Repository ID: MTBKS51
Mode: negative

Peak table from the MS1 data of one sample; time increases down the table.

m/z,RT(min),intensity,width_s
155.868,11.89,7.1e0,7
162.842,11.90,1.9e1,14
179.844,11.90,7.8e0,4
168.983,11.90,4.1e0,3
279.157,11.90,4.0e0,6
173.873,11.91,1.6e1,3
266.147,11.91,8.7e0,4
118.926,11.91,1.2e1,6
199.805,11.91,1.1e1,4
486.281,11.91,9.1e0,3
241.805,11.91,5.4e0,7
128.929,11.91,5.1e0,6
144.922,11.92,1.8e1,13
406.257,11.93,8.1e0,3
101.927,11.95,9.4e0,3
122.895,11.95,7.1e0,4
295.222,11.95,5.1e0,5
146.941,11.96,1.2e1,5
216.853,11.96,9.3e0,7
164.834,11.96,7.1e0,4
125.932,11.97,1.6e1,5
103.918,11.97,9.2e0,6
197.858,11.97,7.1e0,5
184.872,11.97,6.1e0,3
819.448,11.98,2.4e1,6
311.174,11.98,1.6e1,11
216.857,11.98,1.0e1,7
168.838,11.99,1.5e1,6
141.871,11.99,1.0e1,5
117.926,12.00,3.5e1,3
125.873,12.00,2.4e1,8
265.152,12.00,1.7e1,4
118.900,12.00,5.1e0,7
207.842,12.01,7.1e0,3
113.925,12.01,6.1e0,5
144.928,12.02,1.1e1,4
118.929,12.02,9.1e0,4
172.833,12.02,1.9e1,3
125.926,12.03,2.3e1,3
112.986,12.03,1.0e1,4
180.859,12.03,5.1e0,3
174.873,12.04,1.8e1,4
170.836,12.04,1.7e1,5
136.893,12.05,1.6e1,12
162.981,12.05,1.4e1,7
205.844,12.05,9.8e0,4
142.938,12.05,5.0e0,4
313.108,12.06,1.7e1,5
795.480,12.06,1.0e1,3
134.988,12.06,8.5e0,4
162.986,12.07,1.5e1,3
134.895,12.08,3.6e1,36
118.994,12.08,1.1e1,10
101.933,12.08,9.1e0,8
112.982,12.08,5.3e0,7
114.940,12.09,2.3e1,3
199.805,12.09,1.3e1,4
161.862,12.09,1.0e1,4
126.927,12.09,6.1e0,4
791.460,12.09,6.0e0,8
117.926,12.10,3.1e1,5
144.923,12.10,1.2e1,5
218.858,12.11,6.1e0,4
164.834,12.12,1.1e1,3
168.834,12.12,1.1e1,7
128.930,12.12,7.1e0,5
180.868,12.12,4.1e0,5
125.930,12.13,1.5e1,6
146.935,12.13,1.3e1,6
118.924,12.13,1.1e1,6
113.927,12.13,7.2e0,7
102.950,12.13,2.3e1,6
160.841,12.14,2.3e1,3
125.875,12.14,2.1e1,4
197.809,12.15,2.2e1,8
178.975,12.15,9.8e0,4
103.919,12.15,9.1e0,8
137.008,12.16,3.4e1,9
117.929,12.17,3.3e1,15
199.805,12.17,1.0e1,5
101.931,12.17,9.5e0,8
218.853,12.18,4.1e0,4
134.898,12.19,3.9e1,10
141.869,12.19,1.0e1,3
157.864,12.19,7.1e0,6
125.932,12.19,1.6e1,4
161.862,12.19,1.4e1,3
145.935,12.20,1.0e1,4
114.939,12.21,1.8e1,7
125.925,12.21,1.8e1,6
195.811,12.21,1.6e1,6
112.988,12.21,8.6e0,5
151.879,12.21,6.7e0,6
125.879,12.22,2.8e1,9
174.867,12.23,1.2e1,6
445.246,12.24,2.0e1,6
146.941,12.24,1.2e1,3
207.842,12.24,7.1e0,5
162.981,12.24,9.8e0,3
125.930,12.25,2.3e1,6
135.898,12.25,8.1e0,13
368.975,12.25,4.1e0,3
446.229,12.25,3.2e0,3
272.794,12.27,1.1e1,3
445.238,12.27,8.9e0,5
311.169,12.28,3.1e1,5
113.929,12.28,8.1e0,7
325.174,12.29,1.1e1,3
208.832,12.29,8.1e0,4
101.941,12.29,8.1e0,7
206.973,12.30,1.2e1,9
195.807,12.33,1.4e1,4
168.836,12.33,1.0e1,6
183.012,12.33,7.5e0,8
128.930,12.33,5.6e0,7
174.864,12.34,1.9e1,4
125.874,12.35,2.2e1,9
103.923,12.35,1.1e1,2
125.927,12.35,1.9e1,12
819.467,12.36,1.9e1,6
136.899,12.36,1.8e1,4
143.985,12.36,4.1e0,3
173.873,12.37,1.3e1,3
198.863,12.37,6.1e0,4
112.990,12.38,8.1e0,5
118.992,12.38,6.1e0,6
200.858,12.39,1.6e1,5
118.997,12.39,1.4e1,6
134.895,12.40,3.0e1,4
146.936,12.40,1.4e1,6
134.899,12.41,3.1e1,7
178.977,12.41,8.1e0,6
176.834,12.41,5.6e0,5
485.286,12.42,2.8e1,5
141.868,12.42,1.1e1,8
197.814,12.43,1.6e1,4
137.010,12.45,3.1e1,29
837.462,12.45,6.1e0,4
136.893,12.46,1.7e1,8
195.815,12.46,1.5e1,5
199.851,12.46,2.6e1,6
197.810,12.47,2.4e1,9
170.837,12.47,1.7e1,7
445.235,12.47,1.1e1,4
113.932,12.47,9.1e0,6
823.498,12.47,4.1e0,5
206.979,12.48,1.3e1,4
162.985,12.48,9.8e0,8
164.841,12.48,7.9e0,6
175.863,12.48,4.1e0,4
161.863,12.49,9.1e0,4
637.160,12.50,8.1e0,5
101.930,12.51,1.4e1,3
218.865,12.51,4.1e0,3
123.904,12.52,8.1e0,12
199.807,12.52,1.0e1,3
272.793,12.52,1.0e1,8
186.889,12.52,4.3e0,3
325.184,12.53,6.1e0,3
128.932,12.55,6.1e0,7
122.894,12.55,6.0e0,7
313.100,12.56,1.5e1,7
114.929,12.56,1.0e1,4
145.928,12.56,8.0e0,6
401.800,12.56,3.0e0,3
134.894,12.57,3.6e1,12
142.945,12.57,3.0e0,3
199.857,12.57,1.7e1,4
173.873,12.57,1.0e1,4
143.869,12.57,1.0e1,3
183.014,12.57,8.1e0,4
101.943,12.57,7.9e0,5
134.982,12.57,5.8e0,6
485.283,12.58,4.6e1,5
214.874,12.58,3.0e0,4
102.949,12.59,2.6e1,8
112.987,12.59,1.2e1,5
103.917,12.59,7.1e0,3
100.934,12.60,3.7e1,10
127.875,12.60,1.1e1,4
151.872,12.60,5.1e0,5
206.972,12.62,1.1e1,6
159.870,12.63,1.1e1,5
161.861,12.63,1.0e1,7
168.841,12.63,1.8e1,17
312.177,12.63,1.8e1,5
178.871,12.63,3.0e0,6
823.495,12.64,6.1e0,5
175.875,12.64,5.1e0,7
117.927,12.65,3.8e1,22
486.287,12.65,1.4e1,3
197.807,12.66,1.6e1,4
174.880,12.66,6.1e0,4
136.891,12.67,2.0e1,8
112.984,12.67,9.1e0,4
206.826,12.67,5.1e0,4
170.837,12.68,2.1e1,8
177.858,12.68,4.1e0,5
485.290,12.68,5.1e1,4
405.275,12.68,2.1e1,5
